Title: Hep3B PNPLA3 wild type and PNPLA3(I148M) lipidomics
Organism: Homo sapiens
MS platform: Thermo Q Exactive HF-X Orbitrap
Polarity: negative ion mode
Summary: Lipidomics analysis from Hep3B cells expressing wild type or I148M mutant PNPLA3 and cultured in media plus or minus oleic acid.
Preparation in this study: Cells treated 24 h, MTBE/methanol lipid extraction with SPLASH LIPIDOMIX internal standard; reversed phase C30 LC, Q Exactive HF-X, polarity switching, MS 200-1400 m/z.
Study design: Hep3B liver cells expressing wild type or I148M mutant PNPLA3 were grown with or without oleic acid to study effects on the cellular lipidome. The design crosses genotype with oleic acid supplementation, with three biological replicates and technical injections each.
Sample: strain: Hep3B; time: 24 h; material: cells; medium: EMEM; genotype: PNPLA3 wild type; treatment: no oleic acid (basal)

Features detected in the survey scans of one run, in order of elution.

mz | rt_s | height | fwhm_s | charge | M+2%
1424.9663 | 1170 | 1.4e5 | 17 | - | -
1592.3761 | 1170 | 5.6e4 | 5 | 1 | 54
1466.0120 | 1171 | 6.0e4 | 11 | 1 | -
975.9077 | 1171 | 4.2e4 | 5 | - | -
687.4846 | 1171 | 3.8e4 | 43 | - | -
995.8762 | 1172 | 1.8e5 | 5 | 1 | 28
1491.9505 | 1172 | 4.0e4 | 18 | 1 | -
1063.8645 | 1173 | 3.8e4 | 5 | 1 | -
485.4198 | 1175 | 1.0e5 | 79 | - | -
1517.9637 | 1175 | 6.9e4 | 15 | 1 | -
610.5616 | 1175 | 6.5e4 | 81 | - | -
1585.9497 | 1175 | 4.5e4 | 9 | - | -
726.5028 | 1175 | 5.5e4 | 14 | 2 | -
1458.0229 | 1175 | 4.7e4 | 8 | - | -
700.4876 | 1175 | 4.0e4 | 15 | - | -
716.6167 | 1175 | 3.7e4 | 103 | - | -
1475.9919 | 1176 | 2.0e5 | 12 | 1 | -
214.4486 | 1176 | 5.6e4 | 6 | - | -
713.4950 | 1177 | 5.5e4 | 17 | 2 | -
597.5456 | 1178 | 5.9e4 | 17 | - | -
584.5331 | 1179 | 1.2e5 | 91 | - | -
1543.9786 | 1179 | 5.1e4 | 14 | 1 | 51
1586.9547 | 1179 | 4.3e4 | 11 | - | -
248.9796 | 1179 | 4.2e4 | 26 | - | -
277.1446 | 1179 | 3.7e4 | 75 | - | -
1480.0231 | 1181 | 1.0e5 | 10 | 1 | -
372.9020 | 1181 | 4.4e4 | 24 | - | -
245.9835 | 1181 | 3.8e4 | 136 | - | -
378.9184 | 1182 | 3.4e5 | 11 | 1 | -
204.9700 | 1182 | 1.3e5 | 11 | - | -
333.9379 | 1182 | 7.8e4 | 9 | - | -
367.9605 | 1182 | 6.5e4 | 5 | - | -
239.1287 | 1182 | 4.7e4 | 88 | - | -
224.9987 | 1182 | 4.4e4 | 10 | - | -
436.8768 | 1182 | 4.0e4 | 14 | - | -
688.9576 | 1182 | 3.9e4 | 115 | - | -
373.0497 | 1182 | 3.6e4 | 21 | - | -
504.8655 | 1182 | 3.5e4 | 27 | - | -
248.9481 | 1182 | 2.0e5 | 9 | - | -
248.9750 | 1182 | 1.9e5 | 9 | - | -
848.7722 | 1182 | 1.7e5 | 4 | 1 | -
248.8886 | 1182 | 1.7e5 | 18 | - | -
286.0269 | 1182 | 1.6e5 | 14 | - | -
306.9190 | 1182 | 1.6e5 | 12 | - | -
514.8928 | 1182 | 1.3e5 | 12 | - | -
248.9406 | 1182 | 7.7e4 | 10 | - | -
317.9512 | 1182 | 4.9e4 | 7 | - | -
387.1024 | 1182 | 4.2e4 | 8 | - | -
488.8931 | 1182 | 4.0e4 | 14 | - | -
273.0339 | 1182 | 3.9e4 | 10 | - | -
472.9171 | 1182 | 3.7e4 | 8 | - | -
239.9027 | 1182 | 3.6e4 | 9 | - | -
446.9057 | 1183 | 1.7e5 | 12 | - | -
249.0350 | 1183 | 1.5e5 | 10 | - | -
513.4517 | 1183 | 1.1e5 | 72 | - | -
214.4463 | 1183 | 1.1e5 | 10 | - | -
374.9066 | 1183 | 1.0e5 | 14 | - | -
332.9218 | 1183 | 9.9e4 | 11 | - | -
304.9139 | 1183 | 9.4e4 | 10 | - | -
1415.9950 | 1183 | 9.1e4 | 9 | 1 | 42
248.9796 | 1183 | 8.5e4 | 9 | - | -
248.9886 | 1183 | 6.7e4 | 19 | - | -
918.7178 | 1183 | 6.3e4 | 17 | 1 | -
430.9282 | 1183 | 6.2e4 | 11 | - | -
371.9008 | 1183 | 6.0e4 | 7 | - | -
1444.0191 | 1183 | 5.9e4 | 10 | - | -
1389.9778 | 1183 | 5.7e4 | 11 | 1 | -
404.9293 | 1183 | 5.4e4 | 11 | - | -
396.8913 | 1183 | 4.7e4 | 5 | - | -
308.9161 | 1183 | 4.4e4 | 9 | - | -
532.9427 | 1183 | 4.3e4 | 23 | - | -
498.9168 | 1183 | 3.9e4 | 12 | - | -
268.9543 | 1183 | 3.8e4 | 9 | - | -
557.5027 | 1183 | 3.8e4 | 22 | - | -
464.9550 | 1183 | 3.8e4 | 11 | - | -
582.8805 | 1184 | 8.8e4 | 14 | - | -
247.8198 | 1184 | 8.2e4 | 10 | - | -
248.8829 | 1184 | 6.8e4 | 3 | - | -
248.9362 | 1184 | 6.5e4 | 14 | - | -
604.8715 | 1184 | 5.5e4 | 16 | - | -
944.7334 | 1184 | 5.1e4 | 23 | 1 | -
394.8921 | 1184 | 5.1e4 | 12 | - | -
368.8896 | 1184 | 4.9e4 | 12 | - | -
556.8807 | 1185 | 6.2e4 | 13 | - | -
624.8686 | 1186 | 4.8e4 | 12 | - | -
538.9597 | 1187 | 8.6e4 | 15 | - | -
1442.0106 | 1187 | 8.2e4 | 12 | 1 | -
625.5773 | 1189 | 4.2e4 | 88 | - | -
1294.1272 | 1190 | 9.0e4 | 5 | 1 | 48
410.9516 | 1190 | 5.2e4 | 32 | - | -
1007.8970 | 1190 | 4.1e4 | 23 | - | -
738.5830 | 1190 | 3.6e4 | 24 | - | -
226.9110 | 1190 | 4.4e4 | 72 | - | -
248.9797 | 1190 | 4.4e4 | 6 | - | -
714.6238 | 1190 | 3.9e4 | 26 | - | -
720.5906 | 1190 | 3.5e4 | 25 | - | -
859.5878 | 1191 | 1.5e5 | 12 | 1 | -
844.5963 | 1191 | 3.8e4 | 20 | - | -
486.4230 | 1191 | 3.7e4 | 30 | - | -
814.6014 | 1193 | 1.6e5 | 25 | - | -
229.9053 | 1193 | 7.9e4 | 127 | - | -
798.6060 | 1194 | 8.5e4 | 13 | 1 | -
843.5929 | 1194 | 5.8e4 | 11 | - | -
839.6187 | 1194 | 5.5e4 | 11 | 1 | -
300.0965 | 1194 | 4.4e4 | 21 | - | -
607.6038 | 1195 | 1.3e5 | 125 | - | -
1407.0056 | 1195 | 9.8e4 | 10 | - | -
587.4718 | 1195 | 4.4e4 | 35 | - | -
1430.0099 | 1196 | 3.3e5 | 12 | 1 | -
1433.0211 | 1196 | 4.6e4 | 10 | - | -
637.5905 | 1196 | 4.0e4 | 17 | - | -
673.4810 | 1196 | 3.9e4 | 22 | - | -
500.4387 | 1197 | 1.2e5 | 97 | - | -
1457.0300 | 1198 | 1.5e5 | 12 | 1 | 18
462.8804 | 1198 | 4.3e4 | 9 | - | -
701.4956 | 1198 | 4.0e4 | 10 | 2 | -
1493.9650 | 1198 | 3.8e4 | 11 | 1 | -
464.9549 | 1198 | 3.6e4 | 15 | - | -
296.8931 | 1198 | 9.8e4 | 35 | - | -
248.8916 | 1198 | 8.6e4 | 11 | - | -
1377.9791 | 1198 | 8.5e4 | 9 | 1 | -
528.4699 | 1199 | 1.7e5 | 100 | - | -
588.8977 | 1199 | 1.2e5 | 35 | - | -
1432.0176 | 1199 | 1.2e5 | 11 | - | -
695.6550 | 1199 | 6.8e4 | 25 | - | -
273.9805 | 1199 | 5.9e4 | 35 | - | -
280.8983 | 1199 | 5.6e4 | 39 | - | -
248.9796 | 1199 | 4.9e4 | 8 | - | -
443.0625 | 1199 | 4.3e4 | 19 | - | -
214.4479 | 1200 | 6.9e4 | 14 | - | -
364.8799 | 1200 | 4.1e4 | 33 | - | -
401.9256 | 1200 | 4.1e4 | 12 | - | -
530.8677 | 1200 | 4.0e4 | 13 | - | -
650.8681 | 1200 | 3.7e4 | 26 | - | -
1482.0382 | 1201 | 4.4e4 | 12 | 1 | -
462.3227 | 1201 | 3.8e4 | 28 | - | -
497.4396 | 1201 | 3.5e4 | 47 | - | -
696.6582 | 1202 | 4.2e4 | 15 | - | -
248.9844 | 1202 | 3.9e4 | 6 | - | -
667.6243 | 1203 | 8.3e4 | 76 | - | -
815.6042 | 1203 | 6.2e4 | 21 | - | -
724.8731 | 1204 | 3.8e4 | 23 | - | -
793.6295 | 1205 | 1.1e5 | 10 | 1 | 20
249.0284 | 1205 | 6.6e4 | 8 | - | -
248.9796 | 1205 | 3.7e4 | 5 | - | -
813.5979 | 1206 | 3.2e5 | 24 | - | -
566.9027 | 1206 | 4.0e4 | 31 | - | -
797.6023 | 1206 | 1.6e5 | 11 | - | -
777.6338 | 1206 | 3.5e4 | 10 | - | -
274.9767 | 1208 | 1.8e5 | 35 | - | -
656.8854 | 1208 | 1.0e5 | 29 | - | -
510.8813 | 1208 | 6.3e4 | 34 | - | -
578.8689 | 1208 | 5.1e4 | 27 | - | -
1095.8532 | 1208 | 3.8e4 | 21 | - | -
615.5024 | 1208 | 3.5e4 | 29 | - | -
621.6194 | 1209 | 1.5e5 | 113 | - | -
470.9722 | 1209 | 9.5e4 | 9 | - | -
668.6269 | 1209 | 4.5e4 | 6 | - | -
606.9477 | 1209 | 4.4e4 | 34 | - | -
469.9131 | 1209 | 4.1e4 | 8 | - | -
572.9244 | 1209 | 3.7e4 | 28 | - | -
452.9228 | 1210 | 3.5e5 | 19 | 1 | -
504.9364 | 1210 | 2.3e5 | 6 | - | -
593.5881 | 1210 | 2.0e5 | 98 | 1 | -
536.8842 | 1210 | 1.5e5 | 8 | - | -
400.9093 | 1210 | 1.4e5 | 6 | - | -
468.8966 | 1210 | 1.1e5 | 5 | - | -
442.8941 | 1210 | 9.4e4 | 6 | - | -
436.9496 | 1210 | 8.4e4 | 7 | - | -
488.8933 | 1210 | 4.7e4 | 5 | - | -
352.9879 | 1210 | 4.1e4 | 5 | - | -
233.1543 | 1210 | 3.6e4 | 27 | - | -
333.9381 | 1211 | 6.0e4 | 8 | - | -
300.9021 | 1211 | 3.6e4 | 17 | - | -
679.6608 | 1211 | 3.6e4 | 34 | - | -
204.9700 | 1212 | 1.4e5 | 7 | - | -
248.9406 | 1212 | 8.0e4 | 25 | - | -
248.9320 | 1212 | 6.2e4 | 10 | - | -
248.9929 | 1212 | 5.2e4 | 38 | - | -
260.9161 | 1212 | 4.7e4 | 14 | - | -
280.9665 | 1212 | 3.8e4 | 17 | - | -
226.9847 | 1212 | 3.5e4 | 6 | - | -
362.9411 | 1213 | 1.3e5 | 24 | 1 | -
925.7506 | 1213 | 5.3e4 | 4 | 1 | -
268.9543 | 1213 | 3.9e4 | 12 | - | -
901.7506 | 1213 | 3.0e5 | 4 | 1 | 21
856.7620 | 1213 | 7.3e4 | 4 | - | -
211.0972 | 1213 | 5.3e4 | 72 | - | -
265.9376 | 1213 | 4.1e4 | 12 | - | -
227.9666 | 1213 | 3.9e4 | 11 | - | -
402.8846 | 1213 | 3.6e4 | 7 | - | -
224.9988 | 1213 | 3.6e4 | 17 | - | -
336.9416 | 1214 | 8.9e4 | 11 | - | -
429.1505 | 1214 | 4.8e4 | 9 | - | -
865.7056 | 1214 | 4.0e4 | 4 | - | -
207.1022 | 1214 | 3.6e4 | 4 | - | -
849.7192 | 1215 | 2.6e5 | 5 | 1 | 18
404.9292 | 1215 | 1.1e5 | 12 | - | -
225.0073 | 1215 | 8.6e4 | 7 | - | -
304.9140 | 1215 | 7.5e4 | 25 | - | -
